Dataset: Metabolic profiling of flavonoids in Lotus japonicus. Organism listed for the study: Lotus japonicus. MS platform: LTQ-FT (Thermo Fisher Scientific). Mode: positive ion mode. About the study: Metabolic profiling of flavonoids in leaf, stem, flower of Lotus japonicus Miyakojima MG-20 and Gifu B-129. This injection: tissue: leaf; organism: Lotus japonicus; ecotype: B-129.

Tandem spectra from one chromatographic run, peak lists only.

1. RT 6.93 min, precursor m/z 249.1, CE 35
173.0 100, 115.0 35, 117.0 11, 175.1 7, 231.0 6, 101.1 6, 229.1 5, 174.0 4, 230.1 3, 240.1 2, 115.9 2

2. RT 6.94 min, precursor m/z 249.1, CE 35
173.0 100, 115.0 34, 117.0 13, 231.1 12, 175.1 6, 229.1 6, 174.2 5, 101.0 5, 230.1 2

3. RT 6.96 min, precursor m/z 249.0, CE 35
173.0 100, 115.1 26, 117.0 12, 231.1 8, 175.0 7, 101.0 7, 174.1 5, 230.4 4, 229.2 3, 240.1 3

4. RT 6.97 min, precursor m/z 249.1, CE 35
173.0 100, 115.0 27, 117.0 11, 231.1 8, 175.1 6, 101.0 6, 174.0 4, 230.4 4, 228.1 3, 132.9 2

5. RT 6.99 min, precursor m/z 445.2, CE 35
245.1 100, 246.2 11, 314.1 4

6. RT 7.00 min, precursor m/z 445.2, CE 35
245.1 100, 246.2 10, 314.1 4, 132.1 2, 358.2 2

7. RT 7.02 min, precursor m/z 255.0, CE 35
123.0 100, 124.0 5

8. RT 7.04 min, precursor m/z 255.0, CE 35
123.0 100, 124.1 4

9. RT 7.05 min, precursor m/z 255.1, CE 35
123.0 100, 124.1 4

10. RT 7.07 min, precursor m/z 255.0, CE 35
123.0 100, 124.0 5

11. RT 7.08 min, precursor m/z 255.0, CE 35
123.0 100, 124.0 5

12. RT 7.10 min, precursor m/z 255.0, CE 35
123.0 100, 124.0 5

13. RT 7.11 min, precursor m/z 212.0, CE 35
194.8 100, 162.9 26, 180.0 5

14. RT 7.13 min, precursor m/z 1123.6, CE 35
1065.6 100, 1066.6 63, 1105.7 20, 1067.6 19, 1106.7 13, 994.6 8, 1107.7 6, 1095.6 4, 995.7 4, 1037.6 4, 1038.5 3, 1096.6 2

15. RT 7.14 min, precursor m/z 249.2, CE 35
173.0 100, 115.0 29, 230.2 13, 117.1 11, 174.9 8, 231.1 6, 173.9 6, 101.1 6, 232.1 5, 212.1 4, 88.0 2, 133.1 2

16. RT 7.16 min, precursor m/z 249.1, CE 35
173.0 100, 115.0 30, 117.1 11, 230.1 10, 231.1 8, 101.0 6, 174.2 5, 175.1 5, 212.1 4, 116.3 2, 232.0 2

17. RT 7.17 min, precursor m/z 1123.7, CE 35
1065.6 100, 1066.6 60, 1105.7 26, 1067.7 19, 1106.7 15, 994.5 7, 1037.6 4, 1107.6 4, 995.5 3, 1095.6 2, 1038.7 2

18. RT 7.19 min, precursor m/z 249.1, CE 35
173.0 100, 115.0 33, 117.1 12, 230.9 8, 230.1 7, 101.0 6, 175.1 5, 174.2 5, 212.1 3

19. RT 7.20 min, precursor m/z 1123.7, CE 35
1065.7 100, 1066.6 60, 1105.6 23, 1067.6 19, 1106.7 16, 994.6 6, 1107.7 6, 995.6 5, 1037.7 4, 1095.7 3, 1038.6 3, 898.5 3, 863.5 2, 1096.7 2

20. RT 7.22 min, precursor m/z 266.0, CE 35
249.1 100, 170.1 58, 192.0 14, 169.1 5, 185.1 4, 257.0 4, 104.1 2

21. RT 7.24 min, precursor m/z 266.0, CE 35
249.1 100, 170.1 57, 192.1 13, 185.0 6, 169.1 4, 256.2 3, 257.1 3, 104.0 3, 171.1 3, 247.1 2, 178.0 2, 177.2 2

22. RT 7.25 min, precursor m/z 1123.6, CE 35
1065.6 100, 1066.6 65, 1105.6 23, 1067.7 22, 1106.6 15, 994.6 7, 995.6 5, 1107.8 5, 1095.6 4, 863.4 3, 1037.6 3, 1096.7 2

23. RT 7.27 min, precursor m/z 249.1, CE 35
173.0 100, 115.0 33, 154.0 12, 117.1 10, 175.2 7, 101.0 6, 231.0 6, 174.2 5, 230.1 3, 177.1 3, 116.2 2, 133.0 2

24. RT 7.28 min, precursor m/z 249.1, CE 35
173.0 100, 115.0 32, 154.0 28, 117.1 12, 175.0 8, 231.1 7, 101.1 6, 174.1 5, 230.1 4, 183.1 3, 240.9 3

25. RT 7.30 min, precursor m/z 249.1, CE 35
173.0 100, 154.0 34, 115.0 33, 117.0 12, 175.2 8, 231.1 7, 101.1 4, 174.2 4, 183.1 4, 241.0 4, 230.1 3, 131.0 2, 177.1 2

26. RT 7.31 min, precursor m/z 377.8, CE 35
309.9 100, 308.0 42, 309.0 15, 310.9 13, 280.4 2

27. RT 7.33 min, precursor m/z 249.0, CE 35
173.0 100, 154.0 38, 115.0 31, 117.0 13, 175.2 7, 183.1 7, 241.1 6, 101.0 6, 231.0 5, 174.3 4, 131.0 4, 230.2 3

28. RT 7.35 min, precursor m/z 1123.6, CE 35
1065.6 100, 1066.7 60, 1105.7 26, 1067.7 22, 1106.6 18, 1107.7 7, 995.6 6, 994.6 6, 1095.6 3, 1038.6 3, 1037.6 3, 863.4 2, 1096.7 2

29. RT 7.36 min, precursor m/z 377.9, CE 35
310.0 100, 308.0 36, 309.2 24, 311.1 12, 280.9 2

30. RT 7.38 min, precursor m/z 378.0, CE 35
310.0 100, 309.2 22, 311.1 12, 308.0 6

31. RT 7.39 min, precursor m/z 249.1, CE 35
173.0 100, 154.0 54, 115.0 33, 183.0 16, 117.2 14, 175.1 8, 174.3 6, 241.1 6, 231.1 6, 101.0 6, 131.0 5, 230.2 3, 116.3 2

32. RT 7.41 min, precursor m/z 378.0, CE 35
310.0 100, 309.2 19, 311.1 12, 308.2 6

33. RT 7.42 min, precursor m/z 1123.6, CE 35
1065.6 100, 1066.6 66, 1105.6 25, 1067.6 22, 1106.6 17, 994.5 9, 995.7 5, 1107.6 5, 1037.6 4, 1095.7 4, 1038.6 3, 863.4 3, 1096.7 3

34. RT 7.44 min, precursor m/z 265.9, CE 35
249.1 100, 169.1 20, 170.1 9, 199.1 7, 198.0 5, 257.0 4, 191.2 3, 185.2 2, 247.0 2

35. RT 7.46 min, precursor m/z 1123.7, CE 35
1065.6 100, 1066.6 51, 1105.6 22, 1067.7 19, 1106.6 14, 1107.6 6, 994.6 5, 995.7 5, 1037.5 3, 1095.8 2, 1038.7 2, 1096.7 2

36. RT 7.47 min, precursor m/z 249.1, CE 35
173.0 100, 154.0 57, 115.1 35, 183.0 15, 117.1 12, 231.0 7, 175.1 7, 241.1 6, 131.0 6, 101.0 5, 174.1 4, 230.1 3, 116.4 2

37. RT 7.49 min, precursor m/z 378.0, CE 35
310.0 100, 309.2 23, 311.0 11, 308.0 10

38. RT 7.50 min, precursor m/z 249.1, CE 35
173.0 100, 153.9 47, 115.0 33, 117.1 11, 183.0 9, 175.1 7, 241.0 6, 101.0 5, 230.9 5, 174.2 5, 130.9 4, 230.1 3

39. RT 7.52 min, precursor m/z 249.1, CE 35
173.0 100, 154.0 36, 115.1 35, 117.0 11, 175.1 7, 183.0 6, 231.0 5, 101.0 5, 240.9 4, 174.0 4

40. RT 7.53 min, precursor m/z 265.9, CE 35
249.0 100, 170.0 13, 168.9 6, 257.0 3, 185.1 3, 199.3 2

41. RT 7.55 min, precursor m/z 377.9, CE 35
309.9 100, 308.0 53, 309.2 17, 310.9 11

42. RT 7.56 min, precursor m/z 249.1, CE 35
173.0 100, 154.0 38, 115.0 36, 117.0 9, 175.1 8, 101.0 7, 231.2 6, 174.1 4, 183.1 3, 241.0 3, 230.6 2

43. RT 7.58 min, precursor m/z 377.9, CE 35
310.0 100, 309.2 29, 308.0 14, 311.0 13

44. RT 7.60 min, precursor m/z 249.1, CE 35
173.0 100, 115.0 33, 154.0 22, 117.1 11, 175.1 6, 101.1 6, 174.1 4, 231.2 4, 230.5 3, 241.0 3, 133.1 2, 183.1 2

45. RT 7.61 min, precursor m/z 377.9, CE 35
310.0 100, 309.2 21, 308.0 17, 311.0 10

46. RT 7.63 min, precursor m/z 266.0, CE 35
249.1 100, 170.1 19, 185.0 5, 169.1 3, 256.9 2, 247.1 2

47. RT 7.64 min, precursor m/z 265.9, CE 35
249.1 100, 170.1 21, 185.2 4, 169.0 2

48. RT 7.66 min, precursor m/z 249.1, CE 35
173.1 100, 115.0 32, 117.1 13, 154.1 13, 175.1 8, 101.1 6, 231.2 5, 174.3 4, 207.9 4, 204.7 3, 133.1 2

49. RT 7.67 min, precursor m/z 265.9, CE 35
249.0 100, 170.1 26, 168.9 4, 238.0 3, 257.0 3, 213.2 3, 185.0 3, 247.0 3, 191.0 2, 192.2 2

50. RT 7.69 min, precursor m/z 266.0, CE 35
249.0 100, 170.0 14, 185.2 4, 256.2 2

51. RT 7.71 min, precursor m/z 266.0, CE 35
249.1 100, 170.0 13, 213.1 2
